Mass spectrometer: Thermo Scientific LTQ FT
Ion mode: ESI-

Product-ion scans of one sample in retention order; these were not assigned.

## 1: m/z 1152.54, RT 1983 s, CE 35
[1106.27 ... 999]

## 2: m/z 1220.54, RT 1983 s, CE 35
[1174.09 ... 999]

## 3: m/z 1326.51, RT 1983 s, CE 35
[944.28 ... 106, 974.24 ... 105, 1106.23 ... 999, 1107.20 ... 54]

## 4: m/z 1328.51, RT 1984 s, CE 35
[944.36 ... 79, 945.33 ... 30, 974.25 ... 85, 1106.27 ... 999, 1107.27 ... 359, 1108.35 ... 111]

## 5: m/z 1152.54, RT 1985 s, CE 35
[1106.21 ... 999]

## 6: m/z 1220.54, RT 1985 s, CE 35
[1174.09 ... 999]

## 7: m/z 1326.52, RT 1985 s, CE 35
[944.30 ... 108, 974.27 ... 90, 1106.28 ... 999, 1107.25 ... 84]

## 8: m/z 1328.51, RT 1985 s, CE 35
[944.32 ... 98, 945.27 ... 36, 974.28 ... 90, 975.29 ... 38, 1106.24 ... 999, 1107.25 ... 331, 1108.27 ... 109]

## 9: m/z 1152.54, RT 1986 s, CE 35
[1106.22 ... 999]

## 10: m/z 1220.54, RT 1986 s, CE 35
[1174.09 ... 999]

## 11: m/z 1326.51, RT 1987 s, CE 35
[944.29 ... 103, 974.29 ... 97, 1106.28 ... 999, 1107.24 ... 63]

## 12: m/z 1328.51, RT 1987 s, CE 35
[944.25 ... 98, 945.36 ... 33, 974.25 ... 96, 975.27 ... 31, 1106.31 ... 999, 1107.30 ... 366, 1108.35 ... 119]

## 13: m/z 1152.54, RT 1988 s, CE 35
[1106.19 ... 999]

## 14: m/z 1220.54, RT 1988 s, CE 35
[1173.62 ... 70, 1174.27 ... 999]

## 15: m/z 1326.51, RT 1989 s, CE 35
[944.29 ... 109, 974.25 ... 89, 1106.26 ... 999, 1107.38 ... 125]

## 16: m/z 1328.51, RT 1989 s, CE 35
[944.33 ... 93, 945.35 ... 32, 974.29 ... 100, 975.28 ... 50, 1106.29 ... 999, 1107.31 ... 454, 1108.36 ... 106]

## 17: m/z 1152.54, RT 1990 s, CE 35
[1105.81 ... 84, 1106.43 ... 999]

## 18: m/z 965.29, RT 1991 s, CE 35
[301.06 ... 46, 609.18 ... 57, 663.24 ... 47, 723.09 ... 187, 724.15 ... 52, 741.10 ... 999, 742.07 ... 259, 903.18 ... 89, 904.18 ... 60, 905.15 ... 202, 906.12 ... 89, 947.08 ... 262, 948.23 ... 106]

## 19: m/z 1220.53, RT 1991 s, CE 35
[1174.09 ... 999]

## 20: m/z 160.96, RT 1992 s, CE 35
[58.85 ... 23, 84.77 ... 25, 92.81 ... 124, 100.89 ... 58, 112.84 ... 190, 114.88 ... 190, 124.88 ... 355, 131.05 ... 108, 142.94 ... 68, 144.93 ... 18, 160.84 ... 999]

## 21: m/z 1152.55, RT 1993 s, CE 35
[1106.26 ... 999]

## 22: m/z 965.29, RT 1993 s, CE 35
[301.03 ... 64, 609.24 ... 51, 663.44 ... 38, 723.06 ... 231, 724.07 ... 58, 741.12 ... 999, 742.18 ... 307, 903.12 ... 88, 904.06 ... 63, 905.10 ... 179, 906.24 ... 65, 947.14 ... 261, 948.21 ... 113]

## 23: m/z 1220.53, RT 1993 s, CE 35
[1174.19 ... 999]

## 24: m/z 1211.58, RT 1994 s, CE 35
[755.37 ... 42, 887.30 ... 114, 888.34 ... 64, 917.34 ... 101, 918.35 ... 47, 1049.31 ... 999, 1050.40 ... 578, 1079.37 ... 55, 1164.24 ... 79]

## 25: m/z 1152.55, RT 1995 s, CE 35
[1105.72 ... 88, 1106.33 ... 999]

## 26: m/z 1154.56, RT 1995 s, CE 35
[1048.34 ... 51, 1106.30 ... 999, 1107.27 ... 528, 1108.34 ... 773]

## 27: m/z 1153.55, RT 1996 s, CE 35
[1106.26 ... 999, 1107.34 ... 404]

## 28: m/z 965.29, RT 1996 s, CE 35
[301.03 ... 35, 609.13 ... 48, 663.13 ... 55, 723.06 ... 270, 724.12 ... 82, 741.05 ... 999, 742.15 ... 338, 903.08 ... 150, 904.35 ... 66, 905.22 ... 118, 906.29 ... 82, 919.18 ... 39, 947.09 ... 299, 948.20 ... 124]

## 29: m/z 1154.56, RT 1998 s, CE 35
[1048.44 ... 72, 1106.26 ... 538, 1107.53 ... 473, 1108.36 ... 999]

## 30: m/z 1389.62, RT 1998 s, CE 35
[1045.34 ... 582, 1046.36 ... 266, 1047.33 ... 314, 1054.09 ... 32, 1063.28 ... 999, 1064.30 ... 139, 1065.20 ... 299, 1095.67 ... 32, 1108.19 ... 128, 1144.46 ... 33, 1153.17 ... 37, 1165.22 ... 43, 1166.05 ... 47, 1168.45 ... 75, 1169.45 ... 56, 1217.29 ... 35, 1225.27 ... 89, 1226.27 ... 36, 1255.11 ... 251, 1256.80 ... 45, 1257.47 ... 71, 1297.96 ... 34, 1340.82 ... 61, 1341.92 ... 57, 1343.31 ... 226, 1348.59 ... 62, 1350.67 ... 37, 1352.07 ... 37, 1361.51 ... 37, 1366.39 ... 55, 1367.48 ... 304, 1368.48 ... 300, 1369.60 ... 44, 1370.67 ... 52, 1371.64 ... 39, 1372.51 ... 47]

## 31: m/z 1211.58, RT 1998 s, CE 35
[755.31 ... 50, 887.29 ... 99, 888.26 ... 66, 917.36 ... 102, 918.39 ... 53, 1049.38 ... 999, 1050.47 ... 481, 1079.41 ... 50, 1080.31 ... 44, 1164.19 ... 54]

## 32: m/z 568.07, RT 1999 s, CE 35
[207.04 ... 238, 218.93 ... 33, 304.05 ... 143, 322.87 ... 36, 324.86 ... 35, 347.88 ... 999, 500.76 ... 105, 520.49 ... 66, 521.36 ... 46, 522.13 ... 40, 523.11 ... 60, 536.06 ... 49]

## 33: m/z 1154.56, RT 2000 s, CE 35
[1048.31 ... 95, 1106.32 ... 298, 1107.55 ... 323, 1108.30 ... 999]

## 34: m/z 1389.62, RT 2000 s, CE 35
[591.67 ... 48, 915.30 ... 47, 931.55 ... 70, 934.44 ... 69, 1045.25 ... 540, 1046.34 ... 157, 1047.38 ... 428, 1062.74 ... 120, 1063.50 ... 999, 1064.29 ... 473, 1065.30 ... 417, 1093.68 ... 109, 1109.07 ... 53, 1117.54 ... 67, 1126.52 ... 45, 1164.83 ... 45, 1167.48 ... 116, 1180.75 ... 48, 1209.91 ... 65, 1225.63 ... 130, 1226.35 ... 66, 1227.56 ... 56, 1228.77 ... 103, 1239.82 ... 51, 1256.37 ... 178, 1257.25 ... 165, 1258.46 ... 81, 1294.34 ... 45, 1341.82 ... 235, 1348.39 ... 86, 1356.18 ... 76, 1359.21 ... 61, 1367.22 ... 836, 1368.10 ... 469, 1369.58 ... 410, 1370.65 ... 85]

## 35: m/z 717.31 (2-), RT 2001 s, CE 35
[647.86 ... 36, 649.27 ... 79, 650.39 ... 40, 671.14 ... 494, 671.86 ... 201, 673.25 ... 44, 694.13 ... 999, 1343.38 ... 735, 1344.36 ... 329]

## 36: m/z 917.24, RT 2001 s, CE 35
[723.10 ... 158, 724.15 ... 56, 741.07 ... 999, 742.13 ... 294, 755.14 ... 78]

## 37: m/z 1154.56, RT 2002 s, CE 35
[1048.40 ... 71, 1106.27 ... 286, 1107.42 ... 223, 1108.26 ... 999]

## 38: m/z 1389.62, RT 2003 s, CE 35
[726.98 ... 90, 885.26 ... 291, 914.95 ... 96, 932.80 ... 168, 938.23 ... 84, 1028.61 ... 81, 1045.33 ... 337, 1046.36 ... 379, 1047.24 ... 704, 1048.40 ... 203, 1049.18 ... 114, 1063.37 ... 999, 1064.72 ... 304, 1065.61 ... 461, 1145.43 ... 100, 1146.69 ... 70, 1174.12 ... 107, 1184.27 ... 191, 1224.85 ... 138, 1225.68 ... 310, 1229.81 ... 70, 1240.82 ... 77, 1243.64 ... 72, 1255.31 ... 326, 1256.59 ... 286, 1257.57 ... 248, 1258.64 ... 82, 1291.34 ... 197, 1321.40 ... 125, 1341.43 ... 183, 1350.07 ... 93, 1353.16 ... 108, 1367.64 ... 600, 1368.44 ... 648, 1369.41 ... 242, 1371.28 ... 260]

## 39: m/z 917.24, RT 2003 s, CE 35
[723.04 ... 164, 724.06 ... 53, 741.09 ... 999, 742.10 ... 294, 755.15 ... 78]

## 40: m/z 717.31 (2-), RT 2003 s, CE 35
[649.23 ... 174, 650.19 ... 58, 657.32 ... 31, 669.85 ... 46, 671.10 ... 552, 671.86 ... 279, 672.96 ... 67, 694.02 ... 999, 694.72 ... 397, 696.93 ... 40, 1343.36 ... 878, 1344.40 ... 500]
